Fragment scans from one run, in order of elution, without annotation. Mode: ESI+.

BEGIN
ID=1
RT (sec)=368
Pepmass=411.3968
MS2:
117.0681|0.104
154.9950|0.025
156.1408|0.210
160.0215|0.070
167.0643|0.107
196.1146|0.107
202.9166|0.030
230.8465|0.134
256.2691|0.139
273.1741|0.094
283.2186|0.142
295.2248|0.097
323.3112|0.080
346.2242|0.080
389.9943|0.105
391.1493|0.096
409.3871|0.072
411.3958|1.000
END

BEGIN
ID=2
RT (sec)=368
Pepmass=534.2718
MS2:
103.0580|0.031
167.0203|0.034
187.0196|0.120
189.0202|0.038
195.0972|0.024
215.1602|0.027
255.1464|0.010
256.1162|0.029
266.0774|0.022
301.1234|0.027
348.2448|0.026
357.1530|0.036
363.0714|0.021
366.0779|0.328
367.0889|0.179
367.1259|0.021
368.0568|0.030
368.0822|0.047
369.0893|0.021
392.2789|0.046
397.1655|0.009
401.2296|0.028
453.0651|0.029
464.0511|0.034
493.8823|0.034
503.3171|0.030
515.8951|0.043
518.1335|0.021
519.2766|0.022
531.3632|0.029
531.8978|0.017
532.4586|0.008
534.2682|1.000
END

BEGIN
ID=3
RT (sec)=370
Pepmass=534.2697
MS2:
180.0017|0.031
180.0623|0.022
181.0674|0.062
187.0220|0.178
188.0237|0.027
190.0269|0.051
197.1519|0.051
225.1116|0.046
253.1375|0.053
254.1002|0.029
263.1184|0.058
295.2356|0.045
297.2108|0.036
301.1361|0.166
342.9952|0.027
354.9987|0.036
366.0781|0.429
366.7626|0.012
367.0916|0.132
368.0881|0.063
372.9348|0.036
392.7318|0.073
425.2452|0.053
447.1396|0.031
447.5234|0.063
487.0799|0.043
493.1304|0.037
498.3107|0.046
531.4627|0.052
534.2675|1.000
END

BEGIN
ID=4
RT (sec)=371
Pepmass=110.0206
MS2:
89.5049|0.262
90.0070|0.056
98.5139|1.000
99.5108|0.348
END

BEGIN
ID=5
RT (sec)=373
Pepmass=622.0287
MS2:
171.9423|0.064
188.0084|0.049
195.0965|0.071
227.9319|0.054
228.9130|0.061
237.1012|0.053
239.1235|0.053
245.9549|0.050
253.0815|0.060
270.0070|0.070
274.9286|0.059
275.1957|0.096
283.1473|0.109
285.9669|0.058
290.9312|0.073
307.2633|0.060
311.9528|0.068
313.1599|0.044
319.2166|0.095
322.2584|0.056
338.2018|0.064
345.2084|0.047
349.3047|0.059
349.9805|0.058
374.9447|0.050
405.1831|0.078
413.9733|0.117
438.0696|0.053
455.9884|0.044
475.9915|0.056
496.0096|0.070
540.0142|0.095
540.0544|0.054
579.3708|0.061
620.3268|0.228
622.0302|1.000
END

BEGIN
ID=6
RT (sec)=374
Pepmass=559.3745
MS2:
164.0704|0.051
173.1167|0.047
187.0296|0.042
204.1091|0.069
205.1081|0.037
217.1579|0.052
232.1012|0.055
233.1024|0.044
250.9809|0.045
259.0528|0.052
265.2123|0.045
275.1567|0.034
278.0985|0.039
280.1522|0.050
298.1663|0.066
303.1950|0.037
313.1580|0.037
317.2122|0.043
320.2699|0.044
335.1479|0.047
335.1814|0.034
341.1920|0.036
354.0360|0.034
371.2213|0.037
385.1968|0.038
391.1858|0.155
398.2084|0.054
436.8101|0.042
476.8924|0.054
479.3422|0.034
500.0272|0.061
500.9992|0.037
513.3609|0.065
539.0284|0.041
557.3277|0.044
559.3736|1.000
END

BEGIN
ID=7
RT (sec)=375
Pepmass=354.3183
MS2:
95.0927|0.618
111.1127|0.892
132.9599|1.000
151.9930|0.706
180.1440|0.481
226.0968|0.520
231.8836|0.716
253.2452|0.412
256.1100|0.716
283.2620|0.794
294.2135|0.932
295.1690|0.951
297.1218|0.814
299.2523|0.647
308.0615|0.373
308.1116|0.716
311.2268|0.589
312.9151|0.961
313.1833|0.530
314.1691|0.579
331.3156|0.638
332.2011|0.696
332.3044|0.843
339.2440|0.167
340.2849|0.569
352.3525|0.736
END

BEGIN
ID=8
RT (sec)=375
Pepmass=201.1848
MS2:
90.0600|0.163
123.9477|0.653
158.9633|0.970
163.1452|0.163
175.1205|0.592
182.0885|1.000
182.9666|0.582
183.1903|0.153
END

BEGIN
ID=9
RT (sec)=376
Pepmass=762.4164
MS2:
232.0969|0.084
319.1849|0.103
340.3147|0.087
346.1817|0.067
358.1481|0.085
361.2389|0.024
371.2119|0.049
374.1586|0.090
391.1816|0.064
391.2460|0.077
465.0451|0.064
516.9297|0.048
559.1886|0.058
559.2711|0.076
559.3746|1.000
560.3740|0.210
561.3745|0.129
562.2823|0.041
563.3746|0.060
609.2641|0.059
619.0577|0.064
622.3406|0.065
665.3201|0.101
718.1509|0.030
748.6129|0.066
760.4548|0.020
END

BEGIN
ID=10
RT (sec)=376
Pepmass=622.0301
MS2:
177.0873|0.037
232.9227|0.031
240.1295|0.047
246.9139|0.048
249.9017|0.029
250.9179|0.031
287.9564|0.029
311.0081|0.046
311.1076|0.034
319.2273|0.047
320.2317|0.041
321.1723|0.035
325.2144|0.039
331.9507|0.029
335.1451|0.033
351.9521|0.026
352.9501|0.050
354.9340|0.047
357.1625|0.071
371.9801|0.028
377.3009|0.050
399.3349|0.032
431.1158|0.025
455.9785|0.047
475.9977|0.028
477.9876|0.028
478.0354|0.037
508.1285|0.030
537.2397|0.048
538.0228|0.058
540.0113|0.037
541.0319|0.043
559.0326|0.028
607.3572|0.035
620.3320|0.130
622.0280|1.000
END

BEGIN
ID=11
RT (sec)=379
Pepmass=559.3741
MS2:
131.0715|0.106
168.0827|0.088
185.1905|0.047
196.1281|0.083
199.1226|0.087
204.0957|0.175
217.8079|0.040
249.0475|0.065
279.1051|0.097
344.1810|0.072
345.1808|0.166
369.9906|0.036
370.2663|0.051
372.0730|0.042
391.1867|0.098
400.3304|0.098
401.2881|0.040
407.2246|0.066
451.2227|0.107
483.1581|0.031
485.2985|0.064
488.3194|0.083
488.3573|0.080
512.0869|0.050
513.3571|0.062
514.3618|0.093
539.4257|0.069
557.3212|0.099
559.3746|1.000
END

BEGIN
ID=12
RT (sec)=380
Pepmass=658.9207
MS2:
135.1023|0.140
146.0909|0.188
177.0912|0.178
225.0292|0.142
243.1507|0.158
247.2061|0.229
253.1611|0.168
266.1564|0.172
283.1509|0.180
291.2410|0.333
315.1763|0.230
353.1989|0.166
363.1741|0.144
364.2067|0.178
365.2317|0.174
367.2415|0.158
391.1264|0.164
399.2552|0.188
419.2933|0.186
451.2366|0.178
507.0220|0.148
530.2343|0.166
551.3090|0.194
564.2812|0.166
580.1509|0.202
582.2053|0.140
592.8616|0.164
597.3238|0.154
598.3586|0.172
637.2822|0.160
648.4606|0.184
650.9092|0.162
656.4451|0.226
656.9623|0.142
657.1448|0.146
658.9196|1.000
END

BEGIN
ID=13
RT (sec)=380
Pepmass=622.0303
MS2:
99.9844|0.045
125.0193|0.036
158.0366|0.041
208.9679|0.035
229.9207|0.037
248.0943|0.045
286.9388|0.041
290.9254|0.043
292.9336|0.056
293.1448|0.040
308.0166|0.036
308.7335|0.055
309.9612|0.039
311.9432|0.038
319.1831|0.038
319.2245|0.061
329.9541|0.052
331.2221|0.041
337.0088|0.039
341.2287|0.037
352.7496|0.051
365.1417|0.039
367.1399|0.037
394.9764|0.038
397.2487|0.045
399.1440|0.047
413.9872|0.040
416.2761|0.229
417.2831|0.192
477.9983|0.043
540.0393|0.038
558.0107|0.102
597.7040|0.036
618.8810|0.036
619.4203|0.058
622.0339|1.000
END

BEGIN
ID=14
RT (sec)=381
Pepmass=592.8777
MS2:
133.0809|1.000
138.0934|0.570
147.0838|0.320
161.0975|0.518
165.0942|0.482
167.1124|0.491
178.1149|0.447
209.1191|0.610
210.1173|0.496
229.1186|0.325
235.1627|0.382
257.1411|0.285
265.1797|0.338
277.1777|0.281
279.1486|0.338
286.0542|0.298
293.1795|0.237
294.0761|0.285
296.0201|0.364
321.2333|0.263
325.2101|0.237
333.1559|0.298
387.2227|0.333
392.1511|0.254
407.2103|0.320
462.0670|0.294
464.3634|0.500
481.5515|0.254
532.7632|0.351
541.2395|0.320
544.7814|0.425
575.4390|0.250
581.8807|0.241
585.3811|0.417
590.4433|0.272
591.1843|0.285
END

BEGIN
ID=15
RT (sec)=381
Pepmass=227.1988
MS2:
105.0683|0.304
121.0986|0.337
158.9606|0.440
167.1814|0.397
191.1771|0.380
209.1867|1.000
227.2007|0.337
END

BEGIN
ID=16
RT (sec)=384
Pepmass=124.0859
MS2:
97.1008|0.235
124.0878|1.000
END

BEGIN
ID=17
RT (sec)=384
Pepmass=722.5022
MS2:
175.9847|0.157
187.0340|0.106
247.2067|0.161
273.2173|0.119
279.1348|0.148
319.2228|0.123
327.1938|0.351
336.1756|0.200
341.2086|0.102
343.1834|0.098
361.1463|0.157
364.2708|0.100
369.2043|0.094
408.1478|0.148
419.2566|0.117
423.4198|0.146
427.2508|0.217
457.7475|0.119
493.0629|0.096
503.0289|0.163
519.8848|0.096
560.9926|0.205
574.0193|0.253
574.1080|0.129
593.5898|0.109
613.1400|0.086
646.1724|0.203
653.3680|0.138
662.4673|0.134
682.0464|0.188
684.2395|0.150
685.0483|0.098
703.2933|0.134
705.4683|0.211
719.5209|0.150
722.5095|1.000
END

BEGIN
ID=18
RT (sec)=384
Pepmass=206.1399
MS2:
159.1191|0.183
163.9425|0.135
175.1210|0.087
186.9821|0.022
189.1048|0.164
206.1368|1.000
END

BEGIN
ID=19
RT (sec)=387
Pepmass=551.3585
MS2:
130.0822|0.116
133.0877|0.161
141.1639|0.103
157.0635|0.103
223.1216|0.091
296.1349|0.097
303.1784|0.077
325.2273|0.167
327.1955|0.070
355.2120|0.097
365.2610|0.068
382.2668|0.075
386.0761|0.093
417.1503|0.059
420.2874|0.096
450.8071|0.052
472.6579|0.139
473.2309|0.101
488.1823|0.133
509.9334|0.107
531.4619|0.020
532.3677|0.071
548.3762|0.106
549.1364|0.074
549.4060|0.099
551.3554|1.000
END

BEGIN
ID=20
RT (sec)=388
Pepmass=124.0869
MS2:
82.0216|0.100
124.0853|1.000
END

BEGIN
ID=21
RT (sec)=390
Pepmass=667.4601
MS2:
128.9976|0.048
133.0992|0.058
191.1141|0.035
228.9690|0.041
263.1954|0.110
303.2681|0.039
308.2498|0.066
312.1761|0.099
313.0715|0.035
313.1725|0.260
314.1963|0.052
314.2531|0.056
319.2314|0.078
321.2350|0.128
322.2318|0.038
325.1640|0.049
327.1924|0.066
359.2160|0.041
365.0068|0.064
366.1667|0.070
366.2082|0.241
367.2049|0.211
367.2634|0.034
368.1305|0.042
368.2016|0.057
369.2037|1.000
370.2065|0.130
372.1556|0.038
372.2007|0.048
379.1821|0.035
383.2136|0.045
475.2550|0.037
499.0658|0.055
616.3414|0.065
622.0488|0.036
665.4590|0.046
END

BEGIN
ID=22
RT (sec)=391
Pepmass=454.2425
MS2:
103.0362|0.015
120.9995|0.014
156.0764|0.017
157.0895|0.025
165.0545|0.015
173.0035|0.022
186.0967|0.015
187.0212|0.040
188.0281|0.022
189.0236|0.012
212.0162|0.042
214.0343|0.014
240.0560|0.031
249.0478|0.012
251.0132|0.026
252.9967|0.013
268.0430|0.213
269.0498|0.028
269.0997|0.012
270.0504|0.011
270.0746|0.015
286.0544|0.537
286.1444|0.028
287.0599|0.057
288.0475|0.022
288.0752|0.024
342.2123|0.017
354.1818|0.015
355.2143|0.012
371.2059|0.015
389.2366|0.013
397.9753|0.011
412.1639|0.012
430.1983|0.023
446.3165|0.012
454.2410|1.000
END

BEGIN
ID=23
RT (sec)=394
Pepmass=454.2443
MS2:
113.0568|0.069
157.0786|0.010
169.0455|0.040
181.1915|0.039
187.0242|0.028
189.0105|0.038
212.0128|0.101
225.0228|0.026
227.0805|0.013
240.0415|0.011
250.0729|0.047
268.0428|0.296
269.2274|0.041
270.0655|0.089
275.0928|0.015
286.0524|0.304
286.2399|0.014
307.0133|0.011
321.2424|0.038
323.2566|0.044
356.2090|0.035
395.1638|0.041
411.3610|0.074
421.2452|0.066
422.8484|0.064
430.2067|0.035
454.2473|1.000
END

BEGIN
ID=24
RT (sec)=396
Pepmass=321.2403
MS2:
133.0285|0.043
152.0424|0.022
199.8061|0.025
216.8479|0.012
238.1037|0.013
241.2062|0.018
247.0890|0.015
261.0762|0.022
264.9055|0.016
275.2354|0.018
279.0107|0.022
293.8605|0.006
319.2307|0.020
321.2369|1.000
END

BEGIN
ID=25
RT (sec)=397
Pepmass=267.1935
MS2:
77.0036|0.110
97.0203|0.149
98.0111|0.126
99.0807|0.123
109.1021|0.069
138.0844|0.056
146.0839|0.083
163.0205|0.088
167.1036|0.080
178.8775|0.061
193.2217|0.073
211.0997|0.078
264.8780|0.043
267.1932|1.000
END

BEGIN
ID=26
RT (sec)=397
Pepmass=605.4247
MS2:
171.1746|0.059
209.1389|0.050
233.0800|0.060
272.9068|0.032
301.1853|0.052
304.8439|0.036
306.2671|0.045
309.2271|0.047
313.1779|0.044
321.2485|0.079
322.2391|0.125
340.2884|0.037
341.2199|0.010
353.2057|0.037
357.1783|0.055
375.2964|0.049
387.2216|0.045
404.2442|0.013
414.0965|0.012
425.1330|0.018
433.2679|0.043
460.1699|0.045
501.1786|0.040
507.2863|0.037
538.1254|0.042
559.3555|0.035
564.3454|0.044
569.1216|0.027
576.2189|0.037
602.4962|0.071
605.4229|1.000
END

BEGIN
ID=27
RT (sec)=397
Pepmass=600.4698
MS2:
89.0599|0.276
172.0264|0.177
218.1570|0.259
223.1093|0.201
245.0786|0.265
256.2120|0.108
257.2484|0.180
260.1619|0.142
265.2452|0.235
267.1891|0.224
299.2806|0.166
321.2153|0.154
321.2450|0.195
343.2228|0.235
353.2143|0.224
353.9404|0.154
361.2361|0.119
363.1765|0.157
387.2103|0.227
442.2628|0.195
459.3500|0.177
473.3569|0.163
474.3457|0.346
486.2179|0.267
487.2084|0.247
496.1816|0.067
512.7494|0.253
539.3397|0.247
550.9782|0.067
567.3190|0.250
583.4498|0.291
597.4507|0.253
600.4647|1.000
END

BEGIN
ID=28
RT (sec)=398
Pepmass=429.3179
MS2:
120.9979|0.164
133.0882|0.100
137.1311|0.078
217.8031|0.051
243.0754|0.076
327.2333|0.054
343.2336|0.106
346.7939|0.022
355.2014|0.058
369.0884|0.016
371.1882|0.057
396.2002|0.057
411.3791|0.067
427.2042|0.066
427.2496|0.089
429.3186|1.000
END

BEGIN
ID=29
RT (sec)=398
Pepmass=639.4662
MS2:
263.1964|0.090
266.1410|0.027
297.2365|0.021
319.2682|0.026
321.2387|0.232
322.2306|0.050
337.2300|0.044
339.2341|0.023
341.2096|1.000
342.2159|0.206
342.2613|0.032
343.2137|0.118
344.0585|0.024
344.2356|0.038
345.2321|0.034
365.2896|0.025
388.2475|0.031
404.2090|0.031
439.3031|0.021
461.1653|0.026
577.2701|0.020
581.2188|0.023
583.2385|0.023
585.8398|0.023
603.2286|0.020
636.4515|0.039
END

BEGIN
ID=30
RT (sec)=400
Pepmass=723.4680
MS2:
165.0217|0.158
178.0445|0.091
319.2315|0.111
321.2327|0.115
337.2324|0.148
367.9778|0.113
371.0420|0.156
371.1496|0.128
379.2614|0.156
381.2318|0.184
383.2136|0.067
387.2096|0.152
394.2981|0.093
411.2779|0.136
421.2534|0.061
421.8862|0.065
425.2196|1.000
426.2166|0.188
428.2618|0.156
435.2720|0.107
445.2617|0.091
449.1725|0.132
461.2050|0.121
462.9451|0.097
463.2707|0.134
465.2237|0.156
501.9340|0.150
504.4818|0.093
515.1218|0.107
544.2933|0.089
618.9816|0.119
684.3754|0.057
686.2776|0.136
694.3730|0.073
699.8444|0.176
723.4579|0.071
END

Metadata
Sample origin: Homo sapiens
Acquired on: maXis
Preparation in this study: Saliva extracted with methanol-water (4:1); reverse-phase C18 LC-MS/MS, positive electrospray ionisation, maXis QTOF; features processed with MZmine2 and GNPS.
Sample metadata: clinical group: healthy, caries free; material: saliva; extract: methanol-water (4:1); method: C18 reverse phase, ESI positive, maXis; dentition stage: Mixed
Project: Children Saliva
